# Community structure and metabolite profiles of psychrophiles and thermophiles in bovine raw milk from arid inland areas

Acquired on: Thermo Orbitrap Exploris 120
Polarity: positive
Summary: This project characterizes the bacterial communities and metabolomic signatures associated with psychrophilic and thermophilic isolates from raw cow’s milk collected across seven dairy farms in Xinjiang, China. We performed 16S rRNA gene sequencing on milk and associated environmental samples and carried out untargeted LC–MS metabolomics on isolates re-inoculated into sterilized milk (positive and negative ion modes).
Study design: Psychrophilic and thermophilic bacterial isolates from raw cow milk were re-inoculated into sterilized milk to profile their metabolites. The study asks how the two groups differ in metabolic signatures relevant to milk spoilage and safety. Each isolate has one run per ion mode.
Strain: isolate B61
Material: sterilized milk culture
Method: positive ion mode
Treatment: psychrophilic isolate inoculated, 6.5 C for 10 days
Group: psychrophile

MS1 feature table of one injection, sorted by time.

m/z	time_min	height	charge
245.136	3.70	6.2e4	-
193.144	3.70	5.7e4	-
492.299	3.70	6.6e4	-
318.869	3.70	4.7e4	-
169.076	3.70	4.3e4	-
328.200	3.71	3.1e5	3
374.579	3.71	2.3e5	3
413.933	3.71	4.3e4	-
267.181	3.71	2.3e5	-
223.154	3.71	1.3e5	-
446.239	3.71	1.2e5	1
284.207	3.71	4.2e4	-
322.212	3.72	4.5e5	2
281.186	3.72	3.6e5	2
281.437	3.72	2.4e5	-
248.222	3.72	1.3e5	-
491.797	3.72	1.2e5	-
643.417	3.72	1.1e5	1
289.163	3.72	1.1e5	-
375.249	3.72	6.8e4	-
186.149	3.72	6.3e4	-
310.702	3.72	5.5e4	-
365.213	3.73	5.8e4	2
323.215	3.73	4.6e4	-
310.953	3.73	4.4e4	-
100.510	3.73	2.1e5	-
415.255	3.74	7.6e4	1
561.365	3.74	6.2e4	2
358.223	3.74	5.5e4	-
282.191	3.74	4.6e4	-
432.281	3.74	4.7e5	1
437.237	3.74	5.0e4	-
112.018	3.75	2.1e5	-
130.159	3.75	2.0e5	-
124.087	3.75	3.5e5	-
292.945	3.75	9.4e4	-
567.365	3.76	3.8e5	1
603.342	3.76	2.3e5	1
303.450	3.76	1.1e5	-
350.207	3.77	3.8e5	2
699.407	3.77	1.1e5	1
584.883	3.77	4.2e4	-
356.207	3.77	1.4e5	2
711.407	3.77	9.0e4	1
291.194	3.78	8.6e4	2
332.200	3.78	1.2e5	3
372.220	3.79	2.6e5	2
743.433	3.79	7.9e4	1
497.797	3.79	5.7e4	2
303.701	3.79	4.4e4	-
111.021	3.80	4.4e5	-
416.229	3.80	3.3e5	1
154.042	3.80	7.7e4	-
605.391	3.80	7.0e4	2
342.876	3.81	3.9e5	3
513.810	3.81	1.9e5	2
303.199	3.81	1.5e5	-
111.020	3.82	4.6e5	-
343.544	3.82	7.8e4	-
403.930	3.82	7.5e4	3
317.447	3.82	6.3e4	-
278.204	3.82	6.1e4	-
172.112	3.82	4.1e4	-
476.307	3.82	3.4e5	1
459.281	3.82	6.5e4	1
271.061	3.82	4.1e4	-
481.263	3.83	4.3e4	-
124.087	3.83	3.4e5	-
328.202	3.83	2.0e5	3
317.197	3.83	9.5e4	-
437.269	3.83	6.6e4	-
357.551	3.84	9.6e4	3
498.805	3.84	4.7e5	2
111.117	3.84	2.0e5	1
535.823	3.84	5.3e4	2
996.602	3.85	5.9e4	1
655.900	3.85	4.5e4	2
328.454	3.85	1.1e5	-
358.222	3.85	4.6e4	-
183.092	3.85	4.2e4	-
460.255	3.86	2.0e5	1
655.399	3.87	6.3e4	-
743.433	3.87	4.7e4	1
536.166	3.87	4.6e4	-
437.603	3.87	4.3e4	-
328.705	3.87	4.6e4	-
339.210	3.87	4.4e4	-
320.701	3.89	1.4e5	-
237.170	3.89	1.0e5	-
640.394	3.89	6.3e4	2
503.307	3.89	4.4e4	-
170.118	3.89	3.8e5	1
520.334	3.89	2.7e5	1
427.599	3.89	5.1e4	-
520.818	3.89	4.4e4	-
210.110	3.90	1.5e5	-
259.152	3.90	1.5e5	1
188.128	3.90	1.2e5	-
347.548	3.90	9.5e4	3
212.119	3.90	6.8e4	-
284.207	3.90	4.2e4	-
124.087	3.90	3.5e5	-
320.951	3.90	1.0e5	-
372.221	3.91	3.4e5	2
427.265	3.91	6.2e4	-
321.203	3.91	5.3e4	-
124.087	3.93	3.9e5	-
117.091	3.93	3.5e5	1
166.144	3.93	9.8e4	-
345.900	3.93	1.4e5	-
194.175	3.93	4.2e4	-
178.123	3.93	4.1e4	-
238.108	3.94	1.3e5	-
260.090	3.94	7.9e4	-
518.346	3.94	6.6e4	2
124.087	3.94	3.8e5	-
564.360	3.94	1.9e5	1
220.097	3.94	6.2e4	-
346.234	3.95	9.2e4	3
350.207	3.95	8.6e4	2
394.234	3.95	7.5e4	2
230.140	3.95	4.5e4	-
331.225	3.95	7.7e4	3
345.241	3.96	4.5e4	3
258.098	3.96	4.5e4	-
460.255	3.97	6.7e4	-
267.171	3.98	4.2e4	-
100.510	3.98	2.0e5	-
608.386	3.99	1.3e5	1
416.250	3.99	4.7e4	-
380.887	3.99	1.0e5	3
570.826	3.99	4.2e4	2
124.087	4.00	4.0e5	-
314.176	4.00	5.4e4	-
431.296	4.00	7.8e4	-
281.196	4.01	1.2e5	-
428.229	4.01	6.4e4	-
295.197	4.01	4.7e4	-
303.179	4.02	7.6e4	-
309.212	4.03	4.6e4	-
652.412	4.03	8.4e4	1
298.090	4.04	2.1e5	1
185.115	4.04	7.5e4	-
258.098	4.04	1.1e5	-
308.877	4.04	7.6e4	-
379.228	4.05	1.1e5	2
323.974	4.06	1.2e5	-
752.507	4.06	4.6e4	-
352.483	4.06	4.2e4	-
376.757	4.06	2.0e5	2
460.255	4.06	1.5e5	1
259.152	4.06	1.1e5	-
460.276	4.06	4.2e4	-
112.018	4.07	2.6e5	-
357.236	4.07	6.4e4	-
696.438	4.07	4.3e4	-
237.170	4.07	1.7e5	1
258.980	4.08	1.8e5	-
268.387	4.08	4.6e4	-
106.065	4.08	5.1e4	-
646.440	4.08	5.1e4	-
199.126	4.08	4.2e4	-
181.101	4.09	2.3e5	1
323.724	4.09	2.1e5	-
430.961	4.09	1.0e5	-
354.744	4.09	8.3e4	2
290.993	4.09	5.0e4	-
375.767	4.09	4.8e4	2
212.126	4.09	4.4e4	-
251.176	4.09	6.1e4	-
281.987	4.09	5.6e4	-
379.250	4.10	7.6e4	2
155.107	4.10	3.0e5	1
259.180	4.10	1.6e5	-
153.077	4.10	1.1e5	-
217.191	4.10	8.8e4	-
267.785	4.11	2.7e5	-
109.101	4.11	2.1e5	1
173.117	4.11	1.8e5	1
281.786	4.11	5.9e4	-
323.473	4.11	2.7e5	-
334.981	4.11	1.3e5	-
276.791	4.11	5.8e4	-
284.186	4.11	5.4e4	2
125.986	4.12	1.1e5	-
352.232	4.12	6.5e4	-
287.788	4.12	4.5e4	-
468.972	4.12	4.2e4	-
603.342	4.12	7.2e4	1
259.381	4.12	6.2e4	-
279.237	4.12	4.3e4	-
401.262	4.13	7.1e4	2
316.017	4.13	4.2e4	-
195.088	4.13	3.0e5	1
567.364	4.13	1.0e5	-
460.312	4.13	7.6e4	-
324.822	4.13	6.3e4	-
267.986	4.14	2.2e5	-
324.621	4.14	9.9e4	-
290.591	4.14	1.2e5	-
